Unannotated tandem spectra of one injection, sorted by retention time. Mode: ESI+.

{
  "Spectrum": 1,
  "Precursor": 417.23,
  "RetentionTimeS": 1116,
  "mz": [139.00, 167.03, 207.07, 225.03, 227.08, 243.12, 283.19, 285.16, 301.16, 341.16],
  "height": [260, 999, 431, 573, 464, 205, 502, 184, 330, 171]
}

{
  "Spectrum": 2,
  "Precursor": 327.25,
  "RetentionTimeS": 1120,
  "mz": [183.18, 196.88, 215.03, 253.10, 266.20, 269.09, 271.43, 285.96, 309.19, 327.09],
  "height": [260, 708, 217, 401, 236, 262, 238, 238, 999, 234]
}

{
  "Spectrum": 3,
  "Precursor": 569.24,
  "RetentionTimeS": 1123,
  "mz": [167.00, 225.09, 282.98, 301.11, 359.30, 417.26, 475.35, 511.15, 533.34, 569.42],
  "height": [135, 152, 115, 171, 510, 588, 999, 75, 198, 84]
}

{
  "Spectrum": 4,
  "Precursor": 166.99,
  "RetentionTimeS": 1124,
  "mz": [80.79, 106.95, 108.84, 110.91, 120.98, 124.85, 125.81, 138.89, 146.00, 148.93],
  "height": [999, 125, 646, 125, 197, 184, 260, 934, 126, 294]
}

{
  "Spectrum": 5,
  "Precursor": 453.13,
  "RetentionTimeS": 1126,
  "mz": [166.90, 184.97, 217.02, 225.18, 243.02, 301.13, 341.10, 359.21, 417.27, 435.32],
  "height": [542, 137, 192, 184, 245, 323, 144, 999, 223, 229]
}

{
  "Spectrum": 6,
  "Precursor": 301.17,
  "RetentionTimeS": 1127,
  "mz": [108.90, 114.98, 126.84, 138.93, 148.91, 167.04, 184.99, 225.07, 240.17, 282.94],
  "height": [52, 41, 65, 128, 67, 157, 325, 172, 999, 43]
}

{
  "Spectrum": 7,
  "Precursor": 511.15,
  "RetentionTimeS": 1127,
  "mz": [166.97, 184.91, 217.04, 224.95, 243.10, 283.07, 301.07, 359.15, 417.24, 475.28],
  "height": [258, 81, 64, 174, 103, 117, 252, 413, 999, 181]
}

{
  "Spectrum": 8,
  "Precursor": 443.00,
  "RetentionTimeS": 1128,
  "mz": [180.93, 196.98, 252.97, 254.93, 283.07, 313.18, 369.11, 385.24, 406.54, 425.27],
  "height": [561, 532, 483, 529, 485, 746, 720, 999, 489, 523]
}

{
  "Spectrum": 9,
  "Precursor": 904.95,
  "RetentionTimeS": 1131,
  "mz": [401.33, 462.39, 621.51, 752.32, 788.71, 823.58, 830.36, 883.52, 886.25, 887.21],
  "height": [270, 307, 351, 340, 999, 246, 444, 241, 399, 228]
}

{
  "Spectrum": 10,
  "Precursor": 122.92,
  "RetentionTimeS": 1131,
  "mz": [80.95, 81.79, 94.88, 102.17, 122.93],
  "height": [140, 999, 84, 68, 411]
}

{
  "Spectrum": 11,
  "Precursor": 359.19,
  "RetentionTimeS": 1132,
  "mz": [108.91, 114.99, 126.97, 138.87, 166.95, 225.01, 227.09, 243.11, 283.17, 341.05],
  "height": [217, 68, 161, 408, 999, 653, 312, 272, 175, 77]
}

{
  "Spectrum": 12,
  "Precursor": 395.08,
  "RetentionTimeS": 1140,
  "mz": [138.93, 142.92, 166.93, 184.94, 243.14, 301.19, 335.23, 337.31, 359.15, 377.19],
  "height": [213, 346, 962, 516, 346, 999, 303, 204, 309, 368]
}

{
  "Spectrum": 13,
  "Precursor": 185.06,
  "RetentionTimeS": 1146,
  "mz": [108.89, 110.79, 126.93, 138.84, 142.92, 143.89, 157.01, 158.09, 166.96, 185.00],
  "height": [217, 767, 322, 527, 288, 215, 562, 700, 407, 999]
}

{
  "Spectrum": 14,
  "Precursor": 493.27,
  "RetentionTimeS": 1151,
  "mz": [293.29, 307.18, 347.24, 363.22, 405.27, 431.31, 433.20, 435.08, 475.27, 493.35],
  "height": [251, 249, 271, 289, 520, 246, 837, 634, 999, 248]
}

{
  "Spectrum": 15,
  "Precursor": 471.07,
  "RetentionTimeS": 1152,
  "mz": [180.94, 193.02, 208.93, 281.09, 341.12, 381.47, 417.21, 434.58, 435.35, 453.22],
  "height": [394, 340, 650, 314, 999, 363, 380, 438, 424, 547]
}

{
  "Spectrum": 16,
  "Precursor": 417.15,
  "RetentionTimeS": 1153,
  "mz": [167.02, 245.02, 261.15, 263.13, 289.19, 343.30, 371.19, 381.27, 389.37, 399.28],
  "height": [160, 116, 111, 711, 387, 175, 154, 177, 114, 999]
}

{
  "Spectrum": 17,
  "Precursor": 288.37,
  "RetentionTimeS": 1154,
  "mz": [247.13, 260.14, 261.17, 267.51, 268.23, 271.15, 273.60, 274.22, 276.37, 288.07],
  "height": [57, 44, 31, 999, 31, 32, 31, 213, 288, 26]
}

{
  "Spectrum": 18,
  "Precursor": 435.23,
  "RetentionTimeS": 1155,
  "mz": [261.02, 263.27, 289.18, 307.10, 325.21, 375.21, 377.33, 389.31, 399.32, 417.22],
  "height": [60, 169, 157, 69, 122, 77, 84, 84, 496, 999]
}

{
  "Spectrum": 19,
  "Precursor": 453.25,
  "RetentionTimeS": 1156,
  "mz": [166.96, 184.86, 243.00, 263.07, 265.12, 301.07, 359.25, 399.30, 417.17, 435.24],
  "height": [424, 166, 233, 318, 252, 386, 999, 337, 910, 922]
}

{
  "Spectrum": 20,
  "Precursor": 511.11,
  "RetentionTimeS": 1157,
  "mz": [166.94, 225.09, 301.08, 323.24, 359.14, 381.20, 417.24, 451.37, 475.34, 493.26],
  "height": [288, 289, 532, 162, 290, 293, 999, 282, 185, 597]
}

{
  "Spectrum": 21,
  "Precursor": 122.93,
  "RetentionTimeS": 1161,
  "mz": [56.94, 66.83, 81.00, 81.77, 94.88, 99.72, 102.17, 122.97],
  "height": [26, 21, 189, 999, 211, 31, 69, 346]
}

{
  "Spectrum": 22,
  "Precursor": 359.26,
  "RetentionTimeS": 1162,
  "mz": [108.87, 126.84, 138.86, 149.12, 166.92, 225.05, 227.00, 243.04, 283.09, 341.21],
  "height": [142, 144, 323, 112, 999, 616, 319, 218, 271, 422]
}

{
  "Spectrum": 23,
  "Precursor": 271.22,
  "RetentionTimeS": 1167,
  "mz": [179.20, 196.95, 213.00, 224.98, 226.83, 229.75, 240.24, 253.09, 257.33, 271.20],
  "height": [156, 294, 221, 386, 179, 301, 999, 614, 184, 648]
}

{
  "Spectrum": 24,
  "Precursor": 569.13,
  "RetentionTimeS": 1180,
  "mz": [225.10, 295.14, 325.12, 413.41, 417.30, 439.31, 475.36, 481.27, 550.59, 569.37],
  "height": [421, 594, 559, 363, 972, 398, 999, 589, 692, 430]
}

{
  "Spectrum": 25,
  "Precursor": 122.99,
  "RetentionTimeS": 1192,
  "mz": [66.83, 80.90, 81.78, 94.90, 101.78, 102.46, 122.99],
  "height": [24, 182, 999, 153, 29, 53, 277]
}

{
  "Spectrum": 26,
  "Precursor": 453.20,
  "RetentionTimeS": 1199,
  "mz": [167.05, 208.99, 301.10, 323.19, 359.28, 365.27, 393.20, 395.18, 417.21, 435.25],
  "height": [341, 146, 207, 315, 999, 211, 262, 158, 194, 352]
}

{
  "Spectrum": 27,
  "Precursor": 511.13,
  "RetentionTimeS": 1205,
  "mz": [166.86, 225.06, 301.31, 307.14, 359.13, 381.21, 417.35, 451.15, 453.08, 493.39],
  "height": [213, 168, 208, 204, 295, 377, 999, 256, 224, 283]
}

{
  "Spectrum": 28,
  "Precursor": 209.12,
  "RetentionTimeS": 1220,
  "mz": [124.98, 134.95, 136.88, 149.03, 150.94, 152.98, 166.96, 191.04, 193.04, 209.09],
  "height": [144, 190, 134, 139, 183, 272, 116, 313, 999, 354]
}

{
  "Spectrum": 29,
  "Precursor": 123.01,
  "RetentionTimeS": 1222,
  "mz": [80.92, 81.80, 94.93, 102.28, 122.93],
  "height": [200, 999, 159, 40, 386]
}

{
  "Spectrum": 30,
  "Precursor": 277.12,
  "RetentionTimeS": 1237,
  "mz": [122.97, 189.23, 217.04, 219.15, 221.15, 231.04, 233.10, 235.01, 236.00, 259.15],
  "height": [55, 89, 70, 171, 79, 70, 79, 999, 85, 330]
}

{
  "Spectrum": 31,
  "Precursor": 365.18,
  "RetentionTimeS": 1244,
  "mz": [277.13, 291.21, 293.17, 303.18, 304.97, 307.05, 319.21, 321.29, 337.00, 347.16],
  "height": [441, 187, 269, 137, 513, 822, 883, 154, 432, 999]
}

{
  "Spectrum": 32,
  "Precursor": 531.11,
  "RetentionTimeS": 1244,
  "mz": [179.01, 197.03, 211.02, 235.06, 251.22, 253.10, 271.00, 341.03, 401.25, 513.44],
  "height": [467, 263, 968, 361, 274, 678, 447, 530, 999, 325]
}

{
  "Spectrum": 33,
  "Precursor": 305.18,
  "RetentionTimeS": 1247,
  "mz": [193.02, 207.06, 240.99, 245.12, 247.15, 259.12, 263.07, 277.32, 287.21, 305.25],
  "height": [167, 155, 174, 352, 509, 202, 140, 132, 999, 433]
}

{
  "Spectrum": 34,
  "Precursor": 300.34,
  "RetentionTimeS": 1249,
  "mz": [103.92, 207.95, 247.09, 255.18, 259.07, 269.22, 281.99, 282.79, 291.39, 300.33],
  "height": [999, 41, 31, 83, 102, 157, 178, 50, 63, 107]
}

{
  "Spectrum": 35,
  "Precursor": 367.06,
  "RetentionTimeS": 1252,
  "mz": [122.78, 136.88, 208.98, 236.97, 279.11, 293.17, 307.27, 309.21, 348.42, 349.20],
  "height": [222, 267, 142, 999, 164, 408, 277, 196, 193, 307]
}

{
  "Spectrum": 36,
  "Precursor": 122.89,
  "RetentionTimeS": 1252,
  "mz": [80.91, 81.78, 94.95, 101.86, 102.50, 122.94],
  "height": [210, 999, 214, 40, 35, 342]
}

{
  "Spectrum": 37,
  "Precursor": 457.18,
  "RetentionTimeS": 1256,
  "mz": [136.96, 164.97, 193.00, 196.99, 253.03, 267.11, 327.15, 399.28, 411.23, 439.14],
  "height": [912, 256, 612, 793, 408, 279, 999, 228, 259, 256]
}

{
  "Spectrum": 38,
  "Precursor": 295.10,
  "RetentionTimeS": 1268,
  "mz": [138.97, 195.09, 207.05, 221.08, 235.24, 237.02, 239.11, 249.21, 259.17, 277.15],
  "height": [82, 80, 126, 999, 86, 159, 486, 145, 79, 400]
}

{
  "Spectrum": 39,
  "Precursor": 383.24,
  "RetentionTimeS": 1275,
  "mz": [122.98, 136.95, 179.08, 251.11, 253.14, 266.99, 309.21, 323.23, 337.11, 365.20],
  "height": [501, 919, 703, 289, 999, 240, 280, 305, 273, 675]
}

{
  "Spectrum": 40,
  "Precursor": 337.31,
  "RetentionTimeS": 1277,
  "mz": [126.94, 128.85, 195.12, 207.06, 249.08, 276.21, 277.16, 279.07, 291.09, 319.24],
  "height": [530, 243, 243, 167, 344, 331, 519, 743, 200, 999]
}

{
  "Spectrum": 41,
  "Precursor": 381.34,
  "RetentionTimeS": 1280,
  "mz": [170.91, 173.04, 209.12, 251.03, 293.08, 307.13, 319.17, 321.22, 323.27, 363.28],
  "height": [999, 97, 67, 83, 48, 49, 45, 101, 108, 139]
}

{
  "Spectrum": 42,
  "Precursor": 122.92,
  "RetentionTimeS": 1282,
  "mz": [56.80, 66.84, 80.90, 81.79, 94.87, 102.31, 122.87],
  "height": [24, 36, 323, 999, 250, 63, 473]
}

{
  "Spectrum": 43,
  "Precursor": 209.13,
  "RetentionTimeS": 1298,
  "mz": [125.05, 134.96, 150.96, 152.96, 162.94, 166.99, 168.00, 181.05, 191.00, 209.15],
  "height": [280, 220, 139, 999, 114, 200, 200, 157, 583, 160]
}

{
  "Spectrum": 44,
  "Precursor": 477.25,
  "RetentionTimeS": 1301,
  "mz": [291.19, 355.12, 389.28, 415.31, 417.24, 419.25, 431.19, 433.26, 441.31, 459.20],
  "height": [229, 430, 312, 229, 671, 540, 182, 151, 215, 999]
}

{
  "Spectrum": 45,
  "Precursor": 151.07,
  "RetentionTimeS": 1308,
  "mz": [70.86, 80.96, 92.93, 94.89, 106.99, 108.94, 109.84, 122.98, 132.97, 150.86],
  "height": [40, 163, 99, 728, 121, 999, 763, 277, 254, 33]
}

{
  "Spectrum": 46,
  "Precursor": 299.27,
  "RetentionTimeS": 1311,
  "mz": [98.91, 193.52, 211.10, 238.03, 239.19, 254.21, 268.36, 271.30, 281.17, 282.37],
  "height": [514, 142, 208, 186, 252, 406, 275, 874, 999, 190]
}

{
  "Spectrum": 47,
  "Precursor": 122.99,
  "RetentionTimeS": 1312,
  "mz": [56.89, 66.83, 80.82, 81.85, 94.89, 102.14, 105.04, 111.42, 122.92],
  "height": [51, 66, 365, 999, 409, 80, 25, 26, 823]
}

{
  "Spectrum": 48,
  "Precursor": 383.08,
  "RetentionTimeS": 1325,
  "mz": [122.93, 134.94, 136.91, 163.64, 179.03, 251.16, 253.06, 325.23, 355.11, 365.23],
  "height": [595, 290, 857, 306, 563, 293, 999, 329, 276, 305]
}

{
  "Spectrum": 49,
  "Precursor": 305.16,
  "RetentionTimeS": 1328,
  "mz": [211.97, 241.18, 243.20, 245.10, 247.09, 259.09, 269.22, 277.08, 287.22, 305.32],
  "height": [164, 369, 175, 270, 427, 304, 291, 259, 999, 663]
}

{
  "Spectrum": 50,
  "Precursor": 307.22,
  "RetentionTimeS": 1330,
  "mz": [164.97, 178.85, 191.03, 219.13, 247.18, 249.09, 260.89, 263.18, 275.04, 289.15],
  "height": [107, 108, 133, 393, 384, 929, 190, 127, 145, 999]
}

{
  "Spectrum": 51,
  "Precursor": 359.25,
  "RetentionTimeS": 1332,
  "mz": [185.12, 239.12, 255.11, 298.23, 299.09, 301.22, 317.08, 341.16, 342.75, 359.21],
  "height": [217, 66, 65, 473, 60, 189, 57, 291, 60, 999]
}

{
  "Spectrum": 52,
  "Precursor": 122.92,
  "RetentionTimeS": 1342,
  "mz": [56.93, 66.93, 80.95, 81.80, 94.94, 102.25, 111.49, 122.97],
  "height": [48, 62, 505, 880, 464, 40, 19, 999]
}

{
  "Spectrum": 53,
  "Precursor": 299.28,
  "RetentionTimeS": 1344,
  "mz": [98.95, 238.12, 253.10, 254.16, 256.19, 263.05, 268.29, 271.18, 281.21, 282.29],
  "height": [139, 183, 999, 273, 156, 162, 565, 216, 580, 180]
}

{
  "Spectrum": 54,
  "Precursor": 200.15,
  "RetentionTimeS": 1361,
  "mz": [70.83, 71.83, 73.90, 82.92, 87.84, 101.91, 115.91, 130.01, 143.99, 200.14],
  "height": [100, 62, 179, 67, 999, 935, 497, 178, 135, 577]
}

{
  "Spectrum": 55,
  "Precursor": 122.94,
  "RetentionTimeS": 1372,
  "mz": [56.94, 66.94, 79.11, 80.85, 81.83, 94.95, 99.86, 102.38, 123.02],
  "height": [33, 120, 24, 475, 532, 528, 17, 15, 999]
}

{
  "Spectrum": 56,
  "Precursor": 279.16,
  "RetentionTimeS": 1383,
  "mz": [94.95, 136.99, 173.12, 177.13, 191.12, 209.14, 220.99, 223.03, 243.09, 261.20],
  "height": [256, 316, 342, 341, 251, 292, 557, 288, 682, 999]
}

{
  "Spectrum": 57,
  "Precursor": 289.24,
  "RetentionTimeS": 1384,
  "mz": [176.95, 231.08, 233.04, 243.13, 271.13],
  "height": [101, 24, 999, 33, 433]
}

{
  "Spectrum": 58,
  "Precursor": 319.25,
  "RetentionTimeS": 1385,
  "mz": [175.00, 176.91, 205.12, 255.19, 258.23, 259.19, 261.04, 263.16, 301.25, 319.00],
  "height": [210, 130, 141, 287, 133, 282, 999, 163, 618, 122]
}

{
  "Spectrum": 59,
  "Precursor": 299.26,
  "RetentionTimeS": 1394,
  "mz": [155.17, 209.06, 211.16, 225.05, 238.09, 253.09, 254.28, 268.26, 281.11, 282.37],
  "height": [182, 217, 156, 161, 357, 338, 464, 521, 999, 160]
}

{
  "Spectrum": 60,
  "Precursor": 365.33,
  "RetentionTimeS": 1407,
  "mz": [192.95, 223.10, 277.19, 291.12, 304.13, 305.18, 307.14, 319.20, 321.25, 347.24],
  "height": [180, 161, 493, 220, 428, 729, 684, 259, 246, 999]
}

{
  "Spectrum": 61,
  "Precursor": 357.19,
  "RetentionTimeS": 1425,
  "mz": [208.90, 265.28, 267.05, 269.02, 296.26, 297.27, 316.35, 321.16, 339.19, 357.35],
  "height": [149, 85, 128, 194, 919, 127, 99, 191, 415, 999]
}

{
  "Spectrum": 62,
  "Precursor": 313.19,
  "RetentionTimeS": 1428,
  "mz": [122.88, 180.85, 195.01, 211.23, 252.16, 255.06, 268.01, 282.36, 295.11, 312.83],
  "height": [186, 598, 183, 263, 408, 449, 999, 222, 456, 198]
}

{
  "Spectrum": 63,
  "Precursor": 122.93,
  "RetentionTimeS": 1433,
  "mz": [56.82, 66.86, 78.90, 80.90, 81.81, 94.87, 95.83, 99.56, 104.57, 123.00],
  "height": [40, 50, 36, 522, 104, 347, 17, 12, 22, 999]
}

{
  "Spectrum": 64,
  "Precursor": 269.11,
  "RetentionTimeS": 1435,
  "mz": [94.91, 108.94, 122.86, 162.95, 180.98, 211.08, 227.03, 233.13, 250.35, 251.23],
  "height": [271, 280, 372, 191, 402, 237, 217, 200, 265, 999]
}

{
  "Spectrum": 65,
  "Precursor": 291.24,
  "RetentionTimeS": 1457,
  "mz": [149.09, 163.06, 189.03, 191.04, 203.19, 231.07, 233.02, 245.13, 263.02, 273.17],
  "height": [138, 260, 222, 132, 211, 237, 431, 132, 398, 999]
}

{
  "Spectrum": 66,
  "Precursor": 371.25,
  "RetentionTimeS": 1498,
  "mz": [191.00, 238.97, 259.09, 267.25, 283.16, 297.10, 312.22, 353.17, 355.13, 371.33],
  "height": [112, 154, 101, 121, 192, 63, 66, 176, 909, 999]
}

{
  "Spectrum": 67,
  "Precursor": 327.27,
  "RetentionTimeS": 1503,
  "mz": [137.09, 179.08, 194.96, 196.95, 215.05, 228.21, 232.93, 253.16, 309.19, 327.09],
  "height": [302, 370, 344, 632, 999, 329, 567, 368, 584, 464]
}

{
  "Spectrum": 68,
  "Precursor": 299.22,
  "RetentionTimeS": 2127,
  "mz": [117.07, 155.09, 183.25, 211.16, 229.10, 237.98, 241.12, 253.37, 254.24, 281.13],
  "height": [196, 395, 197, 344, 196, 814, 242, 471, 999, 626]
}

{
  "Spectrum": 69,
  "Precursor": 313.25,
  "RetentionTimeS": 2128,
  "mz": [136.99, 161.07, 178.97, 180.91, 182.98, 197.02, 208.98, 252.13, 255.06, 295.30],
  "height": [42, 50, 69, 114, 70, 186, 48, 999, 129, 85]
}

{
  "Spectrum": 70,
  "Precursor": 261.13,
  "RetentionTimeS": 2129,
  "mz": [107.78, 147.07, 173.05, 175.92, 192.89, 200.10, 200.89, 203.21, 243.14, 261.05],
  "height": [86, 68, 90, 86, 115, 95, 153, 70, 419, 999]
}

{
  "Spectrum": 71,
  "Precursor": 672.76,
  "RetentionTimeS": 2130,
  "mz": [484.52, 570.12, 587.00, 587.86, 599.46, 614.62, 615.36, 626.03, 634.07, 672.60],
  "height": [79, 120, 243, 168, 83, 198, 76, 92, 81, 999]
}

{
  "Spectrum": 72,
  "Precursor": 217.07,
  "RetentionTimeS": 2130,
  "mz": [80.80, 90.75, 148.79, 158.82, 170.96, 173.12, 175.74, 186.97, 199.87, 217.05],
  "height": [999, 207, 401, 153, 30, 203, 80, 55, 59, 599]
}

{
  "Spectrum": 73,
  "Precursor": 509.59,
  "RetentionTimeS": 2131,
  "mz": [391.24, 392.96, 421.28, 424.83, 441.20, 449.40, 451.22, 463.28, 491.31, 509.33],
  "height": [270, 444, 423, 320, 999, 550, 486, 328, 296, 270]
}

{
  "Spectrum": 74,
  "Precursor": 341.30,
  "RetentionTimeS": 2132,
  "mz": [180.92, 197.07, 207.02, 209.08, 225.04, 253.11, 280.13, 283.09, 296.24, 323.29],
  "height": [198, 164, 150, 446, 294, 265, 999, 192, 256, 285]
}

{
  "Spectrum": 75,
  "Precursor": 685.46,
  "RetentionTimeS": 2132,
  "mz": [525.40, 548.74, 558.63, 568.75, 616.62, 625.59, 627.46, 641.63, 667.29, 685.37],
  "height": [321, 278, 432, 999, 506, 556, 885, 282, 308, 298]
}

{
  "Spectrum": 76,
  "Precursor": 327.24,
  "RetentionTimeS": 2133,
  "mz": [206.88, 208.83, 210.95, 239.18, 258.69, 266.14, 267.15, 269.05, 282.19, 309.20],
  "height": [103, 522, 224, 82, 339, 284, 94, 189, 999, 154]
}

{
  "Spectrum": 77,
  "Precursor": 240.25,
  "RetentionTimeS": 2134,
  "mz": [80.85, 82.89, 84.91, 94.86, 96.92, 108.89, 122.98, 165.03, 182.94, 240.16],
  "height": [206, 190, 85, 805, 90, 956, 218, 101, 999, 870]
}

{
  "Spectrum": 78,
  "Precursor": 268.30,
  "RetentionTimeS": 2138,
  "mz": [80.87, 94.94, 96.86, 108.91, 110.98, 122.97, 136.87, 211.06, 250.19, 268.30],
  "height": [460, 825, 245, 686, 167, 394, 333, 756, 461, 999]
}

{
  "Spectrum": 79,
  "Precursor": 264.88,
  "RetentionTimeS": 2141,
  "mz": [207.05, 220.93, 223.17, 223.84, 241.20, 241.91, 243.84, 246.17, 247.17, 255.27],
  "height": [42, 38, 214, 999, 22, 113, 44, 20, 54, 26]
}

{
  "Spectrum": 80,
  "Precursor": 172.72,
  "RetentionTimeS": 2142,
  "mz": [128.84, 130.89, 131.88, 143.04, 151.31, 152.18, 154.04, 154.91, 158.05, 172.99],
  "height": [113, 242, 999, 74, 227, 408, 184, 134, 103, 88]
}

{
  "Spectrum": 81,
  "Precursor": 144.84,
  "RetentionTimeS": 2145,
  "mz": [103.87, 123.82, 124.52, 133.17, 144.95],
  "height": [999, 129, 46, 44, 100]
}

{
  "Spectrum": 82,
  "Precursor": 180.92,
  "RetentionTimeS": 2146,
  "mz": [120.79, 122.88, 134.87, 136.84, 138.90, 139.82, 159.88, 160.61, 162.95, 169.17],
  "height": [50, 537, 79, 81, 135, 999, 128, 63, 192, 121]
}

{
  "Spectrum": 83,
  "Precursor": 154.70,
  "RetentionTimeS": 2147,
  "mz": [92.72, 94.93, 110.89, 112.68, 113.83, 124.91, 126.82, 133.52, 136.17, 137.03],
  "height": [43, 46, 83, 232, 999, 48, 39, 111, 37, 73]
}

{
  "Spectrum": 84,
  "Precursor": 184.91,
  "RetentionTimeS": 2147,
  "mz": [138.96, 140.17, 140.90, 142.90, 143.87, 156.06, 157.00, 163.84, 164.54, 166.96],
  "height": [228, 84, 664, 63, 999, 82, 125, 304, 80, 219]
}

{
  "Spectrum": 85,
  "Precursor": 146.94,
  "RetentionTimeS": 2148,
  "mz": [104.81, 105.77, 117.94, 119.00, 123.87, 126.05, 128.85, 134.83, 146.86],
  "height": [51, 999, 22, 134, 27, 306, 22, 31, 134]
}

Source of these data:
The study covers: Echinacea purpurea, Withania somnifera, Actaea racemosa
Instrument: LTQ XL
This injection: material: commercial supplement
Data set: Analysis of botanicals and botanical supplements by LC-MS/MS-based molecular networking: approaches for annotating plant metabolites and authentication
